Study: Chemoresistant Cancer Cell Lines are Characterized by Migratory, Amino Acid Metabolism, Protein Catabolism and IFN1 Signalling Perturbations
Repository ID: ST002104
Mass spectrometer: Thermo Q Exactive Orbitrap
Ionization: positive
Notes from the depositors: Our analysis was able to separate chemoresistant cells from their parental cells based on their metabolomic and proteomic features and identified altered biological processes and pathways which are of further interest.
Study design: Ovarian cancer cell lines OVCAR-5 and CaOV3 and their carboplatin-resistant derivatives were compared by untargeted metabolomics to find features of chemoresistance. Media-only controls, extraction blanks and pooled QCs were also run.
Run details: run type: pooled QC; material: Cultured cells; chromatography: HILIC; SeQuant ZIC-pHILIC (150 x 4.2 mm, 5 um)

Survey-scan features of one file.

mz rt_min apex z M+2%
172.0670 13.36 3.2e6 - -
210.0173 13.36 1.4e6 - -
149.0269 13.37 5.2e6 - -
130.9665 13.37 3.3e6 - -
236.1500 13.37 2.0e6 - -
327.8465 13.37 1.1e6 - -
830.0422 13.40 1.1e6 - -
188.1028 13.42 1.5e6 - -
181.0084 13.42 1.1e6 - -
264.1073 13.43 1.1e6 - -
347.0939 13.45 4.9e6 - -
117.0660 13.45 2.5e6 - -
332.1466 13.45 1.8e6 - -
204.0868 13.46 2.3e6 - -
176.0916 13.46 1.7e6 - -
369.0758 13.46 1.4e6 - -
351.1581 13.46 1.3e6 - -
285.8168 13.46 9.9e5 - -
354.1284 13.46 9.2e5 - -
244.0789 13.48 3.9e6 - -
145.0494 13.48 3.5e6 - -
174.0334 13.48 1.6e6 - -
212.0741 13.48 1.5e6 - -
163.0602 13.48 1.2e6 - -
290.1341 13.48 1.1e6 - -
252.1073 13.48 1.0e6 - -
383.1157 13.49 3.1e6 - -
127.0390 13.49 2.4e6 - -
375.1982 13.49 1.5e6 - -
104.1070 13.49 1.4e6 - -
85.0285 13.49 1.2e6 - -
145.0022 13.49 9.9e5 - -
304.1003 13.49 9.2e5 - -
416.1383 13.49 8.4e5 - -
236.0724 13.51 3.4e6 1 -
277.0892 13.51 3.1e6 - -
950.9281 13.51 1.5e6 - -
132.0655 13.51 1.4e6 - -
272.1339 13.51 1.3e6 - -
386.1461 13.51 1.2e6 - -
314.0846 13.51 8.6e5 - -
212.0618 13.51 8.5e5 - -
203.0725 13.54 1.3e6 - -
415.1432 13.58 2.4e6 - -
395.2149 13.58 1.9e6 - -
247.0168 13.58 1.6e6 - -
761.1910 13.58 1.5e6 - -
212.0785 13.58 1.1e6 - -
381.1004 13.58 1.1e6 - -
204.0965 13.58 8.0e5 - -
622.9633 13.60 1.2e6 - -
274.0922 13.61 3.5e6 - -
225.0344 13.61 2.3e6 - -
309.0170 13.61 2.1e6 - -
214.1000 13.61 1.7e6 - -
86.0960 13.61 1.1e6 - -
864.0002 13.61 1.1e6 - -
386.1180 13.61 8.2e5 - -
249.1572 13.63 3.7e6 - -
292.1025 13.63 3.4e6 - -
348.0697 13.63 3.2e6 - -
542.0688 13.63 2.6e6 - -
220.0640 13.63 1.9e6 - -
362.2414 13.63 1.5e6 - -
352.2535 13.63 1.1e6 - -
888.1424 13.63 8.4e5 - -
123.0553 13.64 4.3e6 - -
205.1184 13.64 1.3e6 - -
460.1558 13.66 3.1e6 - -
98.9835 13.66 1.2e6 - -
445.1643 13.66 9.9e5 - -
354.0769 13.67 5.5e6 - -
332.5411 13.67 9.6e5 - -
265.0272 13.67 9.0e5 - -
438.0592 13.69 1.6e6 - -
491.1808 13.72 3.2e6 - -
136.0619 13.74 1.1e6 - -
86.0965 13.75 3.5e6 - -
446.1598 13.75 2.9e6 - -
792.0601 13.75 1.6e6 - -
261.1176 13.77 3.6e6 - -
219.1336 13.77 1.7e6 - -
370.0125 13.77 1.3e6 - -
361.0867 13.77 1.3e6 - -
449.9915 13.78 1.2e6 - -
515.2134 13.80 3.4e6 - -
212.0845 13.80 1.4e6 - -
184.0661 13.80 1.4e6 - -
185.0769 13.81 2.7e6 - -
261.6050 13.81 2.6e6 - -
462.1712 13.81 2.1e6 - -
386.0556 13.83 4.1e6 - -
342.0664 13.83 3.1e6 - -
532.0395 13.83 1.8e6 - -
361.0591 13.83 1.6e6 - -
451.9899 13.83 1.3e6 - -
448.1750 13.84 3.4e6 - -
408.0372 13.84 2.3e6 - -
700.0020 13.84 1.9e6 - -
98.9845 13.86 3.8e6 - -
